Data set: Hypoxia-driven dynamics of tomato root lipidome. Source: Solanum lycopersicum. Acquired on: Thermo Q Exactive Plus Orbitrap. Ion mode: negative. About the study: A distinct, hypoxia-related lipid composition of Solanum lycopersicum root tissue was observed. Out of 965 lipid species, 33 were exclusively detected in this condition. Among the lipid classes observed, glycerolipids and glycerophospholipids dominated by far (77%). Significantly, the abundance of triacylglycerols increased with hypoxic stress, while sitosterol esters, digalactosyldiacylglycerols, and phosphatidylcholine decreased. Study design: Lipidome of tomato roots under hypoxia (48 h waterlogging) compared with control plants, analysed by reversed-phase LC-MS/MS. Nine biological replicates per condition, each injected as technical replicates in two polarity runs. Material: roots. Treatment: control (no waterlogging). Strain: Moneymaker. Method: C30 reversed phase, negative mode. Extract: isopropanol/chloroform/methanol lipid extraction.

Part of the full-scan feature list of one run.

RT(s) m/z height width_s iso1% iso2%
1259 763.6094 9.1e4 11 - -
1261 840.6125 8.8e4 11 40 -
1262 146.9223 3.3e5 361 - -
1262 129.0180 1.4e5 544 - -
1264 158.8919 6.9e4 11 - -
1264 144.9270 6.5e4 21 - -
1264 789.6261 5.6e4 8 - -
1265 555.4357 7.2e4 13 - -
1267 527.4472 2.9e5 8 39 -
1267 867.6358 7.7e4 11 - -
1267 144.9162 6.9e4 18 - -
1269 113.0237 2.8e5 11 - -
1269 112.9802 2.1e5 32 - -
1269 182.9878 1.5e5 342 - -
1269 872.6834 1.1e5 11 83 -
1269 161.9176 6.8e4 24 - -
1269 883.6245 5.4e4 16 - -
1270 134.9206 2.3e5 26 - -
1272 115.9150 1.5e5 18 - -
1272 116.9234 1.1e5 40 - -
1272 112.9976 8.0e4 30 - -
1272 158.8921 7.8e4 14 - -
1273 112.9458 2.0e5 24 - -
1273 637.5894 1.5e5 8 35 -
1273 115.8793 1.5e5 19 - -
1273 158.9092 1.2e5 70 - -
1275 902.6944 2.0e5 14 56 -
1275 115.8785 1.5e5 64 - -
1275 160.8916 1.5e5 77 - -
1275 144.9283 8.3e4 27 - -
1275 751.5670 6.4e4 10 - -
1277 696.6150 1.6e5 10 48 -
1277 144.9587 1.1e5 224 - -
1277 137.8907 5.6e4 14 - -
1278 810.6016 4.2e5 11 61 16
1278 162.8924 2.2e5 291 - -
1278 764.6022 1.3e5 10 40 -
1280 116.9237 1.4e5 13 - -
1280 159.9818 8.6e4 46 - -
1281 115.9604 1.4e5 19 - -
1281 116.9688 9.4e4 26 - -
1283 100.9245 6.3e5 10 - -
1283 113.0228 2.6e5 22 - -
1283 974.7220 8.6e4 10 54 -
1285 159.0380 9.5e4 27 - -
1285 111.0075 6.9e4 88 - -
1286 130.9278 3.5e5 42 - -
1288 112.9800 2.0e5 16 - -
1288 158.9683 1.7e5 56 - -
1288 115.9153 1.6e5 38 - -
1288 158.8918 6.6e4 11 - -
1289 870.6682 4.7e5 11 57 17
1289 158.9679 1.6e5 54 - -
1289 115.9158 1.4e5 16 - -
1291 984.6455 8.1e4 11 62 -
1293 684.6152 2.6e5 10 40 -
1293 112.9450 2.0e5 14 - -
1293 649.5571 1.6e5 10 59 -
1293 127.0388 6.9e4 14 - -
1293 947.5319 5.5e4 10 - -
1294 643.1789 3.6e5 29 60 21
1294 597.1889 2.6e5 69 - -
1294 752.6034 1.3e5 10 54 -
1296 438.2093 6.2e4 75 - -
1297 158.9812 1.3e5 22 - -
1299 559.4304 2.6e5 10 44 -
1299 896.6383 7.8e4 8 67 -
1301 113.0234 2.8e5 6 - -
1301 134.9206 2.2e5 66 - -
1301 112.9808 2.1e5 13 - -
1301 158.9689 1.5e5 18 - -
1301 115.9158 1.5e5 16 - -
1301 115.9151 1.4e5 45 - -
1301 144.9162 6.9e4 18 - -
1301 172.0971 5.4e4 78 - -
1302 100.9246 5.2e5 21 - -
1302 696.6152 4.7e5 11 52 14
1302 764.6025 2.5e5 10 42 -
1302 810.5926 1.9e5 10 68 -
1302 103.0386 1.9e5 708 - -
1302 158.8922 8.3e4 19 - -
1304 101.9400 1.1e5 114 - -
1304 189.8883 8.1e4 154 - -
1304 228.8535 7.1e4 18 - -
1304 127.0388 6.9e4 13 - -
1304 100.9447 6.4e4 70 - -
1305 144.9276 6.8e4 26 - -
1309 100.9245 5.4e5 26 - -
1309 115.9250 7.2e4 18 - -
1310 884.6390 1.7e5 10 51 -
1312 144.9788 6.7e4 21 - -
1313 113.0231 2.7e5 8 - -
1313 112.9802 2.0e5 62 - -
1313 912.6703 1.5e5 11 61 -
1313 115.9593 1.4e5 19 - -
1315 117.9177 6.0e5 8 - -
1317 115.8797 1.3e5 10 - -
1317 116.8870 8.0e4 21 - -
1318 559.4303 2.1e5 10 33 -
1318 680.6187 1.1e5 8 36 -
1318 870.6235 7.7e4 11 49 -
1320 794.6132 6.3e5 10 40 10
1320 840.6029 4.9e5 11 59 21
1320 115.9237 1.5e5 122 - -
1320 115.9597 1.4e5 16 - -
1320 116.9313 9.6e4 86 - -
1320 116.9679 9.2e4 37 - -
1320 144.9281 8.2e4 35 - -
1320 827.5537 5.5e4 6 - -
1321 158.9813 1.5e5 112 - -
1321 112.9913 5.9e4 11 - -
1323 158.8921 7.7e4 18 - -
1325 900.6705 3.0e5 11 54 20
1326 854.6282 1.9e5 10 - -
1326 112.9977 7.4e4 8 - -
1331 881.6515 3.4e5 11 74 21
1331 884.6862 1.0e5 10 52 -
1331 843.6349 7.3e4 16 - -
1331 325.0589 6.9e4 18 - -
1333 868.6440 7.9e4 13 69 -
1334 117.9177 5.5e5 6 - -
1334 383.2594 5.0e5 98 - -
1334 130.9277 3.6e5 19 - -
1334 615.4567 2.6e5 11 42 -
1334 127.0388 8.3e4 26 - -
1334 416.2276 7.3e4 24 - -
1336 115.9595 1.4e5 46 - -
1336 159.0401 1.2e5 50 - -
1336 855.6341 1.1e5 21 64 -
1336 116.9238 1.1e5 26 - -
1337 158.9683 1.5e5 32 - -
1337 698.6309 1.0e5 10 42 -
1337 144.9285 6.5e4 11 - -
1339 812.6170 2.9e5 10 38 18
1341 113.0232 2.9e5 19 - -
1341 127.0388 7.3e4 19 - -
1341 144.9796 6.6e4 43 - -
1342 257.9084 8.9e4 82 - -
1342 116.9679 8.7e4 42 - -
1342 158.8922 7.7e4 24 - -
1344 112.9805 1.9e5 53 - -
1344 112.9897 9.5e4 45 - -
1344 112.9977 8.1e4 22 - -
1345 160.8916 1.5e5 35 - -
1345 583.1365 1.0e5 75 - -
1347 417.8760 5.9e4 19 - -
1349 236.9299 6.9e4 61 - -
1350 206.8827 7.1e4 54 - -
1352 115.8794 1.3e5 30 - -
1352 144.9277 6.7e4 19 - -
1352 144.8657 6.4e4 30 - -
1353 888.6707 1.4e5 10 44 -
1357 843.6361 2.1e5 11 55 23
1357 976.7374 1.3e5 11 80 31
1357 158.8922 7.2e4 13 - -
1357 112.9973 6.2e4 16 - -
1361 113.0234 2.7e5 21 - -
1361 598.1913 1.2e5 50 - -
1361 740.6414 1.2e5 16 50 -
1361 808.6292 9.7e4 16 63 -
1361 854.6181 9.7e4 16 67 -
1363 158.9679 1.5e5 50 - -
1365 156.8939 1.6e5 289 - -
1365 184.8890 1.3e5 83 - -
1365 144.9163 6.2e4 43 - -
1366 206.8503 6.1e4 38 - -
1368 765.6255 1.6e5 10 55 16
1368 811.6315 1.1e5 8 - -
1368 916.7106 9.9e4 16 56 -
1368 112.9896 9.5e4 56 - -
1368 158.9834 7.2e4 112 - -
1368 115.9249 6.6e4 53 - -
1371 113.0224 2.2e5 10 - -
1371 144.9281 7.2e4 21 - -
1373 100.9245 5.6e5 43 - -
1373 898.6543 4.2e5 10 44 17
1373 134.9206 2.0e5 18 - -
1373 112.9809 1.9e5 21 - -
1373 810.5560 1.0e5 10 60 -
1373 664.6251 7.2e4 11 56 -
1373 822.6139 6.1e4 8 - -
1373 885.5829 6.0e4 13 - -
1374 112.9456 2.1e5 46 - -
1374 115.8788 1.4e5 16 - -
1374 115.9150 1.2e5 16 - -
1374 158.9090 1.1e5 11 - -
1374 116.8862 8.8e4 46 - -
1374 839.5766 8.5e4 13 52 -
1374 144.8657 6.6e4 37 - -
1376 437.2058 2.1e5 107 41 -
1376 583.4670 7.3e4 18 - -
1377 117.9178 5.9e5 27 - -
1377 796.6288 2.3e5 10 40 -
1377 112.9884 2.3e5 115 - -
1377 101.9227 1.6e5 69 - -
1377 116.9236 1.0e5 16 - -
1377 116.9314 1.0e5 26 - -
1377 127.0388 8.7e4 29 - -
1377 193.9308 6.3e4 66 - -
1377 124.9901 5.6e4 21 - -
